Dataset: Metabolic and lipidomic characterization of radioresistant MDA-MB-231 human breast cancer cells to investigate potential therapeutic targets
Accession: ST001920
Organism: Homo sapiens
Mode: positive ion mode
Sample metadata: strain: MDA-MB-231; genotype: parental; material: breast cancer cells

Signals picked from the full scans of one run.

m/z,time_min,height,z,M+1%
608.6,1.20,3.2e4,-,-
593.9,1.20,2.8e4,-,-
814.8,1.20,2.8e4,-,-
757.9,1.20,2.4e4,-,-
623.1,1.20,2.4e4,1,61
825.0,1.20,2.2e4,1,77
798.7,1.20,2.1e4,-,-
624.3,1.20,2.0e4,-,-
612.5,1.20,1.9e4,-,-
773.2,1.20,1.8e4,-,-
1039.0,1.20,1.6e4,-,-
773.5,1.20,1.6e4,-,-
773.7,1.20,1.6e4,-,-
579.0,1.20,3.3e4,-,-
578.8,1.20,3.2e4,-,-
895.2,1.20,2.8e4,-,-
833.0,1.20,2.7e4,-,-
624.9,1.20,2.7e4,-,-
592.6,1.20,2.5e4,-,-
834.8,1.20,2.4e4,-,-
615.2,1.20,2.4e4,-,-
706.5,1.20,2.4e4,-,-
595.7,1.20,2.3e4,-,-
641.1,1.20,2.2e4,-,-
626.0,1.20,2.1e4,-,-
685.1,1.20,2.1e4,-,-
831.7,1.20,2.1e4,-,-
794.3,1.20,1.8e4,-,-
791.3,1.20,1.8e4,-,-
766.1,1.20,1.6e4,-,-
750.4,1.20,1.6e4,-,-
686.7,1.20,1.6e4,-,-
798.9,1.20,2.5e4,-,-
626.1,1.20,2.5e4,-,-
774.5,1.20,2.4e4,-,-
832.7,1.20,2.4e4,-,-
792.4,1.20,2.2e4,-,-
831.1,1.20,2.0e4,-,-
1044.0,1.20,1.9e4,1,86
846.4,1.20,1.8e4,-,-
1035.7,1.20,1.7e4,-,-
640.2,1.20,1.7e4,-,-
897.4,1.20,1.6e4,-,-
578.3,1.20,3.1e4,-,-
817.3,1.20,3.0e4,-,-
1014.3,1.20,2.9e4,-,-
790.1,1.20,2.0e4,-,-
657.4,1.20,1.9e4,-,-
754.5,1.20,1.9e4,-,-
814.3,1.20,1.9e4,-,-
1070.9,1.20,1.8e4,-,-
735.4,1.20,1.7e4,-,-
609.1,1.20,2.9e4,-,-
733.3,1.20,2.7e4,-,-
820.7,1.20,2.7e4,-,-
758.1,1.20,2.5e4,-,-
704.7,1.20,2.2e4,-,-
719.8,1.20,2.1e4,-,-
747.7,1.20,2.0e4,-,-
687.7,1.20,1.9e4,-,-
797.6,1.20,1.9e4,-,-
777.1,1.20,1.8e4,-,-
671.5,1.20,1.7e4,-,-
1087.5,1.20,1.7e4,-,-
580.0,1.20,1.6e4,-,-
1041.7,1.20,1.6e4,-,-
633.5,1.20,1.6e4,-,-
1009.6,1.21,3.3e4,-,-
762.2,1.21,3.2e4,1,38
1014.0,1.21,3.0e4,-,-
832.1,1.21,2.9e4,-,-
986.3,1.21,2.6e4,-,-
822.6,1.21,2.5e4,-,-
762.8,1.21,2.5e4,-,-
746.8,1.21,2.5e4,-,-
815.2,1.21,2.4e4,1,77
626.8,1.21,2.1e4,-,-
793.6,1.21,2.0e4,1,66
1037.5,1.21,1.8e4,-,-
814.5,1.21,1.8e4,-,-
1018.6,1.21,1.7e4,-,-
756.6,1.21,1.7e4,-,-
1111.7,1.21,1.7e4,-,-
792.6,1.21,1.6e4,-,-
827.3,1.21,1.6e4,-,-
1029.3,1.21,1.6e4,-,-
809.5,1.21,2.4e4,-,-
833.6,1.21,2.3e4,-,-
721.5,1.21,2.3e4,-,-
1071.5,1.21,2.1e4,-,-
577.5,1.21,1.9e4,-,-
626.5,1.21,1.9e4,-,-
1060.9,1.21,1.8e4,-,-
684.9,1.21,1.8e4,-,-
685.2,1.21,1.7e4,-,-
1130.6,1.21,1.7e4,-,-
1009.9,1.21,3.2e4,-,-
759.1,1.21,2.8e4,-,-
810.6,1.21,2.8e4,1,63
808.7,1.21,2.6e4,-,-
